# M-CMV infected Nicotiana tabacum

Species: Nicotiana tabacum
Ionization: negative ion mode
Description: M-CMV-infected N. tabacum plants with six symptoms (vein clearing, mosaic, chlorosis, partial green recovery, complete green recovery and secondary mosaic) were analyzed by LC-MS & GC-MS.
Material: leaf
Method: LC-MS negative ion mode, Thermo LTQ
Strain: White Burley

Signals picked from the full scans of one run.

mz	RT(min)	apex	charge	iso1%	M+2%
493.2	3.32	1.0e3	-	-	-
448.5	3.32	9.4e2	-	-	-
652.3	3.32	9.3e2	-	-	-
437.2	3.32	8.7e2	-	-	-
236.7	3.33	2.3e3	-	-	-
429.2	3.33	2.2e3	1	31	-
279.1	3.33	1.2e3	-	-	-
106.4	3.33	5.1e3	-	-	-
401.1	3.33	2.5e3	-	-	-
421.3	3.33	1.4e3	-	-	-
386.6	3.33	1.3e3	-	-	-
203.1	3.33	1.1e3	-	-	-
272.8	3.33	9.9e2	-	-	-
379.2	3.33	9.3e2	-	-	-
333.0	3.33	8.3e2	-	-	-
344.4	3.33	7.7e2	-	-	-
330.3	3.33	7.2e2	-	-	-
358.5	3.34	8.2e2	-	-	-
718.4	3.34	8.0e2	-	-	-
415.2	3.35	6.2e3	-	-	-
481.2	3.35	2.7e3	-	-	-
86.2	3.35	2.5e3	-	-	-
160.2	3.35	2.1e3	-	-	-
859.8	3.35	7.4e2	-	-	-
577.2	3.36	1.8e3	-	-	-
698.3	3.36	1.8e3	-	-	-
465.1	3.36	1.7e3	1	36	-
250.2	3.36	1.4e3	-	-	-
258.6	3.36	1.2e3	-	-	-
441.5	3.36	1.1e3	-	-	-
605.9	3.36	8.8e2	-	-	-
323.0	3.36	8.2e2	-	-	-
577.5	3.37	3.4e3	-	-	-
449.2	3.37	2.4e3	-	-	-
215.0	3.37	2.2e3	-	-	-
341.2	3.37	1.1e3	-	-	-
607.4	3.37	1.0e3	-	-	-
869.4	3.37	8.7e2	-	-	-
520.9	3.38	6.0e3	1	33	-
500.5	3.38	8.0e2	-	-	-
325.2	3.38	7.7e2	-	-	-
197.0	3.38	2.0e3	-	-	-
385.2	3.38	1.4e3	-	-	-
559.4	3.38	1.2e3	-	-	-
265.1	3.38	1.0e3	-	-	-
314.3	3.38	9.8e2	-	-	-
82.2	3.38	9.2e2	-	-	-
431.1	3.39	6.0e3	1	18	-
447.3	3.39	2.3e3	1	26	-
278.6	3.39	1.1e3	-	-	-
400.4	3.39	7.8e2	-	-	-
825.3	3.40	2.4e3	1	39	-
686.4	3.40	1.7e3	1	57	-
439.3	3.40	1.6e3	1	24	-
372.3	3.40	9.9e2	-	-	-
388.4	3.40	9.1e2	-	-	-
272.3	3.40	9.0e2	-	-	-
300.3	3.40	8.3e2	-	-	-
222.9	3.41	6.1e3	-	-	-
685.2	3.41	1.4e3	-	-	-
285.1	3.41	8.8e2	-	-	-
391.3	3.41	8.2e2	-	-	-
254.6	3.42	2.7e3	-	-	-
366.5	3.42	7.6e2	-	-	-
409.2	3.42	7.3e2	-	-	-
293.2	3.42	7.6e2	-	-	-
346.3	3.42	7.2e2	-	-	-
819.3	3.43	3.8e3	1	47	-
488.4	3.43	1.9e3	-	-	-
474.5	3.43	7.3e2	-	-	-
569.3	3.44	1.9e3	1	38	-
263.1	3.44	9.9e2	-	-	-
243.0	3.45	5.5e3	-	-	-
245.0	3.45	5.4e3	-	-	-
619.1	3.45	1.6e3	1	40	-
327.2	3.45	7.5e2	-	-	-
598.0	3.46	1.4e3	-	-	-
836.6	3.46	1.3e3	-	-	-
533.1	3.46	7.9e2	-	-	-
393.3	3.46	7.4e2	-	-	-
221.0	3.46	4.1e3	-	-	-
343.3	3.46	3.1e3	1	37	-
814.3	3.46	2.6e3	-	-	-
150.1	3.46	2.6e3	-	-	-
709.4	3.46	1.8e3	-	-	-
490.7	3.46	1.4e3	-	-	-
852.5	3.46	1.2e3	-	-	-
479.2	3.46	9.7e2	-	-	-
608.7	3.46	9.1e2	-	-	-
489.4	3.46	8.7e2	-	-	-
334.2	3.46	8.2e2	-	-	-
477.1	3.47	3.0e3	-	-	-
410.3	3.47	2.7e3	-	-	-
775.3	3.47	1.9e3	-	-	-
387.3	3.47	1.8e3	-	-	-
825.3	3.47	1.8e3	-	-	-
402.1	3.47	1.8e3	-	-	-
538.9	3.47	1.7e3	1	52	-
385.1	3.47	1.6e3	-	-	-
954.2	3.47	1.6e3	1	93	-
404.3	3.47	1.1e3	-	-	-
977.3	3.47	8.0e2	-	-	-
509.3	3.47	7.9e2	-	-	-
499.3	3.47	7.6e2	-	-	-
315.2	3.48	1.8e3	1	33	-
803.4	3.48	1.8e3	-	-	-
804.5	3.48	1.5e3	-	-	-
508.3	3.48	1.0e3	-	-	-
399.3	3.48	9.1e2	-	-	-
427.3	3.48	8.9e2	-	-	-
279.3	3.48	8.8e2	-	-	-
816.2	3.48	8.1e2	-	-	-
730.3	3.48	7.5e2	-	-	-
252.1	3.49	2.3e3	-	-	-
463.3	3.49	2.3e3	-	-	-
417.3	3.49	1.5e3	-	-	-
485.4	3.49	8.7e2	-	-	-
519.2	3.50	6.0e3	1	38	-
516.8	3.50	2.4e3	-	-	-
578.7	3.50	2.3e3	1	54	-
577.4	3.50	2.2e3	-	-	-
521.3	3.50	2.1e3	-	-	-
550.4	3.50	1.2e3	-	-	-
559.4	3.50	1.1e3	-	-	-
759.9	3.50	1.0e3	-	-	-
514.4	3.50	9.7e2	-	-	-
517.4	3.51	3.7e3	-	-	-
239.1	3.51	3.4e3	-	-	-
355.0	3.51	2.9e3	1	29	28
516.5	3.51	2.4e3	-	-	-
578.2	3.51	2.1e3	-	-	-
444.5	3.51	1.7e3	1	26	-
560.6	3.51	1.6e3	-	-	-
305.1	3.51	1.5e3	-	-	-
425.1	3.51	1.4e3	-	-	-
525.3	3.51	1.1e3	1	51	-
749.7	3.51	9.3e2	-	-	-
236.2	3.51	8.0e2	-	-	-
551.6	3.51	7.6e2	-	-	-
601.1	3.51	4.7e3	1	33	25
600.6	3.51	1.0e3	-	-	-
295.2	3.51	9.8e2	-	-	-
839.5	3.51	8.8e2	-	-	-
657.3	3.51	8.4e2	-	-	-
684.4	3.52	2.4e3	-	-	-
549.2	3.52	2.3e3	-	-	-
249.1	3.52	1.7e3	-	-	-
307.2	3.52	1.6e3	-	-	-
647.4	3.52	1.1e3	-	-	-
666.5	3.52	9.1e2	-	-	-
388.9	3.52	8.7e2	-	-	-
505.5	3.53	1.5e3	1	51	-
272.9	3.53	9.7e2	-	-	-
385.2	3.53	7.9e2	-	-	-
663.3	3.53	7.5e2	-	-	-
486.4	3.54	1.8e3	-	-	-
160.1	3.54	1.3e3	-	-	-
715.0	3.54	7.6e2	-	-	-
144.1	3.55	5.7e3	-	-	-
154.1	3.55	2.4e3	-	-	-
343.2	3.55	2.2e3	-	-	-
258.8	3.55	1.1e3	-	-	-
321.1	3.55	1.0e3	-	-	-
345.2	3.55	8.6e2	-	-	-
584.4	3.55	7.6e2	-	-	-
412.4	3.55	7.6e2	-	-	-
443.3	3.55	7.5e2	-	-	-
724.4	3.55	7.5e2	-	-	-
330.1	3.55	7.4e2	-	-	-
884.3	3.55	3.2e3	1	44	-
454.7	3.55	1.6e3	-	-	-
217.1	3.55	1.2e3	-	-	-
334.6	3.55	1.0e3	-	-	-
426.4	3.55	8.0e2	-	-	-
391.2	3.55	7.8e2	-	-	-
634.5	3.55	7.3e2	-	-	-
221.0	3.56	1.9e3	-	-	-
684.1	3.56	1.3e3	-	-	-
372.6	3.56	1.1e3	-	-	-
429.3	3.56	9.2e2	-	-	-
593.3	3.56	8.3e2	-	-	-
327.4	3.56	7.3e2	-	-	-
241.1	3.57	2.9e3	-	-	-
400.4	3.57	9.5e2	-	-	-
250.9	3.58	2.5e3	-	-	-
435.3	3.58	2.1e3	1	40	-
411.1	3.58	1.6e3	-	-	-
509.5	3.58	1.0e3	-	-	-
466.6	3.58	9.3e2	-	-	-
368.2	3.58	7.2e2	-	-	-
573.4	3.59	3.7e3	1	22	-
286.2	3.59	2.6e3	-	-	-
731.3	3.59	2.2e3	-	-	-
284.3	3.59	2.1e3	-	-	-
286.9	3.59	1.4e3	-	-	-
342.6	3.59	8.1e2	-	-	-
416.6	3.59	7.7e2	-	-	-
189.1	3.59	5.8e3	-	-	-
490.5	3.59	5.2e3	1	34	14
215.1	3.59	4.0e3	-	-	-
